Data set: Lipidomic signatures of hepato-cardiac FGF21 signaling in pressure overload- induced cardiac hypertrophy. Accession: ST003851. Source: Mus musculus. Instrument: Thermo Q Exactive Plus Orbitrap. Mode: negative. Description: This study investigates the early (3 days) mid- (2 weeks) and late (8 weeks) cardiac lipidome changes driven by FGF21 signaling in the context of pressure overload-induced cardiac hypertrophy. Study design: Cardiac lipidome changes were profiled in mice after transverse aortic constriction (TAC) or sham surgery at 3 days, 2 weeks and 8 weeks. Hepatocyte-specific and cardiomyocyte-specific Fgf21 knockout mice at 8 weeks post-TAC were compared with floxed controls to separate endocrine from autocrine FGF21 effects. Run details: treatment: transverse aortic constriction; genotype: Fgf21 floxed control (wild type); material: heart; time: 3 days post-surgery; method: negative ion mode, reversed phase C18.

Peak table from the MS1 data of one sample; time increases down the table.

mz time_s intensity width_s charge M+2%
207.1382 45 2.7e6 5 1 -
239.1286 45 1.4e6 5 1 -
195.1381 45 5.7e5 4 1 -
311.1691 49 1.3e6 7 1 4
666.0605 49 9.1e5 11 1 -
259.9010 51 6.0e5 25 - -
199.8502 53 8.7e5 17 - -
325.1848 55 1.2e6 8 1 5
199.8502 55 8.2e5 9 - -
612.3312 56 6.3e6 7 1 6
524.2785 59 5.0e6 6 1 4
508.2682 59 1.4e6 8 1 4
588.3313 59 1.6e6 7 1 8
538.3155 59 4.7e5 7 1 -
552.2739 60 3.3e5 7 1 -
500.2788 61 5.9e5 6 1 7
564.3310 62 1.0e7 8 1 4
422.3283 62 2.9e5 8 1 -
215.8452 62 4.2e5 40 - -
159.9744 63 3.8e5 28 - -
339.2004 64 7.5e5 8 1 -
476.2786 65 4.6e5 7 1 -
590.3471 67 5.0e5 8 1 -
199.8502 69 8.6e5 10 1 -
258.9009 70 2.4e6 12 - -
464.2784 71 3.1e6 6 1 3
473.2827 75 6.6e5 7 1 -
540.3307 76 4.6e7 7 1 4
480.3098 76 9.1e5 6 1 -
1035.6643 76 5.7e5 6 1 20
689.2596 76 4.6e5 7 1 11
654.3090 76 3.2e5 7 1 -
688.2619 77 3.5e5 7 - -
543.3392 77 3.3e5 6 1 -
342.8556 78 4.5e5 11 - -
566.3467 79 4.6e6 12 1 6
452.2787 79 1.6e6 7 1 -
202.8562 81 3.2e5 5 - -
478.2942 84 4.4e5 7 1 -
199.8502 86 8.2e5 28 - -
258.9008 87 2.5e6 29 - -
554.3468 91 7.4e5 8 - -
436.2838 92 5.3e5 7 1 -
220.8867 100 7.0e5 3 - -
222.8838 100 4.3e5 3 - -
508.3411 107 3.7e5 8 1 -
568.3622 108 2.7e7 7 1 5
717.2913 108 3.1e5 8 1 13
258.9009 113 2.5e6 46 - -
199.8502 113 7.7e5 11 1 6
480.3099 114 2.8e6 7 1 3
427.1586 115 3.1e5 6 1 -
158.9743 122 5.2e6 10 1 4
193.9258 123 5.0e5 277 - -
486.1932 123 3.3e5 8 1 -
159.9744 123 6.3e5 10 1 -
582.3784 130 4.2e5 8 1 6
464.3149 133 3.8e5 8 1 -
465.3046 156 4.3e5 8 1 6
596.3940 159 5.7e5 8 1 6
199.8503 160 7.2e5 49 - -
441.2037 164 3.3e5 8 1 -
355.1591 173 8.4e5 6 1 -
341.8579 179 4.6e5 8 - -
514.2242 179 3.4e5 8 - -
342.8557 180 5.6e5 8 - -
158.9742 181 1.5e7 6 1 3
457.2267 181 6.9e6 4 1 3
159.9744 181 1.6e6 6 1 -
381.1745 181 1.1e6 4 1 -
156.9798 181 7.4e5 6 - -
723.5956 181 6.5e5 5 1 15
325.1848 181 3.8e5 6 1 -
455.2324 181 3.7e5 4 1 -
780.5222 181 2.9e5 5 1 -
557.1519 181 4.2e5 6 1 -
311.1691 181 3.7e5 7 1 -
201.8581 182 2.7e6 8 - -
200.8580 183 1.2e7 8 - -
258.9009 183 4.6e6 8 1 5
198.8636 183 1.3e6 8 - -
259.9010 183 9.5e5 8 1 -
202.8563 183 6.3e5 8 - -
256.9064 183 3.9e5 8 - -
865.5036 218 1.0e6 5 1 17
407.2483 219 2.3e6 5 1 7
386.2091 230 3.0e5 5 1 -
383.1904 231 7.1e5 5 1 -
817.5037 237 7.9e5 7 1 14
220.8867 239 4.5e5 2 - -
199.8502 269 9.0e5 121 - -
872.5460 272 1.7e6 8 1 16
258.9009 281 2.2e6 82 - -
819.5194 283 7.4e5 8 1 16
258.9008 284 2.2e6 30 - -
212.9101 286 3.5e5 136 - -
784.4934 288 3.9e6 7 1 12
922.5619 288 2.1e6 7 1 18
798.5301 288 3.8e5 10 1 13
848.5456 292 1.3e6 8 1 13
719.5355 292 3.3e5 7 1 11
401.8812 293 3.6e5 52 1 13
822.5304 297 4.3e6 8 1 12
881.5196 300 1.5e6 7 1 15
824.5461 302 2.3e6 7 1 13
745.5512 305 1.4e6 8 1 11
834.5091 305 8.9e5 7 1 16
898.5617 307 1.4e6 7 1 17
760.4929 310 4.8e5 7 1 -
907.5356 310 4.1e5 8 1 19
771.5190 312 5.4e5 8 1 -
848.5457 313 7.7e6 11 1 14
215.8453 313 4.4e5 52 - -
924.5775 314 5.2e5 7 1 19
734.4776 315 8.4e5 6 1 14
258.9008 317 1.5e6 5 - -
798.5300 317 4.8e5 7 1 15
342.8556 319 4.6e5 19 - -
341.8578 319 3.4e5 18 - -
857.5196 321 1.8e6 8 1 15
1022.4921 322 2.9e5 15 - -
768.4979 323 7.9e5 7 1 13
1023.4909 323 5.6e5 14 1 -
874.5611 324 6.7e7 8 1 16
814.5402 325 5.5e5 8 1 -
793.5029 325 4.5e5 7 1 11
878.5726 325 4.5e5 8 - -
988.5382 325 3.3e5 11 1 -
760.4928 326 3.5e6 8 1 11
810.5086 327 6.9e5 7 1 14
775.5331 329 6.4e5 10 1 -
883.5347 331 2.6e6 8 1 14
774.5297 331 1.5e6 10 - -
833.5196 333 1.3e6 8 1 14
848.5456 333 1.2e6 10 1 -
733.5511 335 1.1e6 7 1 10
215.8452 337 4.6e5 8 - -
836.5454 339 5.9e6 7 1 13
342.8556 339 4.3e5 16 - -
201.8581 341 5.1e5 12 - -
200.8579 341 2.2e6 12 - -
258.9008 341 7.4e5 12 - -
859.5349 344 1.6e6 8 1 16
937.4431 344 3.0e5 10 - -
935.4379 345 1.4e6 11 - -
786.5090 346 5.2e7 8 1 13
886.4338 346 1.7e6 5 1 17
820.5141 346 1.5e6 9 1 16
936.4406 348 7.5e5 11 - -
934.4398 348 3.5e5 11 - -
850.5610 349 9.1e6 9 1 14
900.5771 350 6.1e5 9 1 15
824.5457 350 3.1e6 10 1 -
800.5455 351 3.9e6 15 1 12
736.4932 351 6.1e5 7 1 13
760.4930 354 6.1e5 8 1 10
763.5613 354 3.6e5 8 1 11
876.5772 355 2.5e6 9 1 16
846.5299 356 8.3e5 9 1 11
862.5613 356 1.4e6 11 1 16
718.4826 356 1.0e6 7 1 10
200.8580 357 2.4e6 10 - -
258.9008 357 7.7e5 7 - -
201.8581 357 5.3e5 8 - -
845.4282 361 3.6e5 11 1 19
745.5037 363 8.8e6 10 1 10
858.5661 363 1.2e6 10 1 18
748.4930 363 8.0e5 9 1 13
826.5616 364 2.1e7 10 1 13
812.5457 364 6.2e5 10 1 15
975.4908 364 3.6e5 10 1 26
712.4929 368 3.0e5 10 1 -
258.9007 369 8.7e5 5 - -
744.4984 370 5.6e5 8 - -
871.5352 370 4.8e5 10 1 18
174.9549 372 5.1e5 22 - -
762.5090 373 5.6e6 8 1 12
812.5248 373 1.4e6 8 1 16
736.4934 373 1.1e6 8 1 12
771.5189 373 9.6e5 10 1 14
838.5612 374 3.0e5 17 1 -
215.8452 376 3.6e5 14 - -
860.5824 376 3.6e5 8 1 15
200.8580 379 5.1e6 12 - -
258.9008 379 1.8e6 10 - -
201.8581 379 1.1e6 12 1 -
198.8635 379 5.8e5 12 - -
259.9010 379 3.9e5 10 - -
342.8557 380 8.4e5 10 - -
788.5451 381 7.9e5 9 1 10
212.9101 381 5.7e5 9 - -
888.4502 381 5.1e5 5 - -
341.8579 381 4.6e5 7 - -
158.9742 382 7.6e6 8 1 3
788.5246 382 3.5e6 10 1 -
773.5349 382 2.2e6 6 1 14
774.5089 382 1.9e6 14 1 11
745.5029 382 1.6e6 6 1 10
485.2731 382 1.4e6 5 1 -
822.5304 382 9.4e5 6 1 -
